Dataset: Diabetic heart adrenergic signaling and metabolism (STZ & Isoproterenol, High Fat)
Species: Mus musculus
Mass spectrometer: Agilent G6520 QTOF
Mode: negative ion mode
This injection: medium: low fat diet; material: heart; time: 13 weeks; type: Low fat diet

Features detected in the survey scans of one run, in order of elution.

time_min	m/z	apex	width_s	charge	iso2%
28.52	325.025	1.0e3	8	-	-
28.55	233.038	8.3e2	14	-	-
28.55	380.965	8.1e2	18	-	-
28.57	786.514	9.9e2	15	-	-
28.58	742.524	3.5e3	153	-	-
28.58	392.282	9.3e2	51	-	-
28.58	368.239	8.2e2	34	-	-
28.60	257.920	1.1e3	8	-	-
28.60	285.093	9.2e2	6	-	-
28.60	260.912	8.7e2	16	-	-
28.62	327.222	8.9e2	6	-	-
28.65	938.982	1.2e3	393	-	-
28.65	850.536	8.0e2	49	-	-
28.67	367.236	2.8e3	51	1	48
28.67	749.493	8.1e2	32	-	-
28.68	445.224	9.9e2	11	-	-
28.68	699.159	8.7e2	25	-	-
28.68	780.485	8.6e2	14	1	-
28.68	312.899	7.8e2	12	-	-
28.70	911.545	3.5e3	91	-	-
28.73	848.527	3.1e3	137	-	-
28.73	897.572	1.1e3	50	-	-
28.73	443.232	1.1e3	47	-	-
28.73	780.475	8.6e2	11	-	-
28.73	760.499	8.3e2	23	-	-
28.75	818.538	3.5e3	73	-	-
28.75	311.161	8.9e2	5	-	-
28.75	233.919	7.9e2	28	-	-
28.77	1185.710	2.5e3	106	-	-
28.77	673.234	8.9e2	20	-	-
28.80	259.915	9.1e2	30	-	-
28.82	659.185	3.1e3	29	1	32
28.82	391.280	2.7e3	82	1	-
28.83	696.162	3.9e3	28	-	-
28.83	1186.714	1.7e3	111	1	-
28.85	813.518	1.2e3	75	1	-
28.85	873.528	9.1e2	32	1	-
28.85	663.175	8.1e2	19	-	-
28.87	709.212	1.9e3	34	-	-
28.88	959.951	1.2e3	13	-	-
28.88	802.529	1.0e3	19	-	-
28.90	849.531	2.0e3	138	-	-
28.90	907.241	1.0e3	28	-	-
28.90	312.902	8.7e2	42	-	-
28.92	847.507	1.0e3	31	-	-
28.93	673.239	1.3e3	28	1	34
28.95	991.933	8.6e2	98	-	-
28.97	592.348	8.1e2	41	-	-
28.98	846.506	2.0e3	48	-	-
28.98	265.141	1.3e3	49	-	-
28.98	711.212	1.2e3	37	-	-
28.98	710.215	1.1e3	41	-	-
28.98	777.536	9.4e2	20	-	-
28.98	853.256	9.3e2	36	1	52
28.98	284.263	8.2e2	22	-	-
29.00	406.148	1.2e3	8	-	-
29.00	913.551	1.1e3	55	-	-
29.02	897.578	1.1e3	10	-	-
29.02	802.520	8.9e2	45	-	-
29.03	265.144	1.0e3	8	-	-
29.03	760.495	8.8e2	27	-	-
29.03	769.467	8.6e2	22	-	-
29.05	593.354	8.3e2	35	-	-
29.05	1189.735	7.9e2	75	-	-
29.07	316.873	8.8e2	135	-	-
29.08	890.548	2.4e3	98	-	-
29.08	833.565	1.7e3	156	-	-
29.10	912.549	2.0e3	91	-	-
29.10	198.950	1.5e3	161	-	-
29.10	120.035	7.8e2	43	-	-
29.12	812.518	3.7e3	76	-	-
29.12	865.560	2.6e3	242	-	-
29.12	777.520	9.9e2	15	-	-
29.12	430.962	9.2e2	18	-	-
29.13	872.544	1.3e3	50	-	-
29.13	194.901	1.2e3	10	-	-
29.15	289.053	1.2e3	191	-	-
29.18	1188.728	1.3e3	81	-	-
29.21	832.562	3.1e3	185	-	-
29.21	592.350	8.3e2	54	-	-
29.21	330.914	8.0e2	15	-	-
29.23	767.529	8.9e2	36	-	-
29.28	821.548	1.5e3	32	1	-
29.30	593.357	9.0e2	32	-	-
29.35	897.574	1.1e3	40	1	-
29.35	769.485	8.5e2	29	-	-
29.36	760.503	8.3e2	23	-	-
29.36	233.039	8.1e2	25	-	-
29.38	208.066	9.0e2	78	-	-
29.38	847.495	8.4e2	8	-	-
29.40	789.972	9.9e2	17	-	-
29.40	325.029	9.5e2	9	-	-
29.40	749.493	8.4e2	32	-	-
29.41	247.037	1.1e3	5	-	-
29.43	391.282	9.7e2	8	-	-
29.45	422.218	9.0e2	7	-	-
29.46	465.116	1.7e3	99	-	-
29.46	846.492	1.4e3	6	-	-
29.46	783.227	8.1e2	27	-	-
29.48	380.967	1.0e3	45	-	-
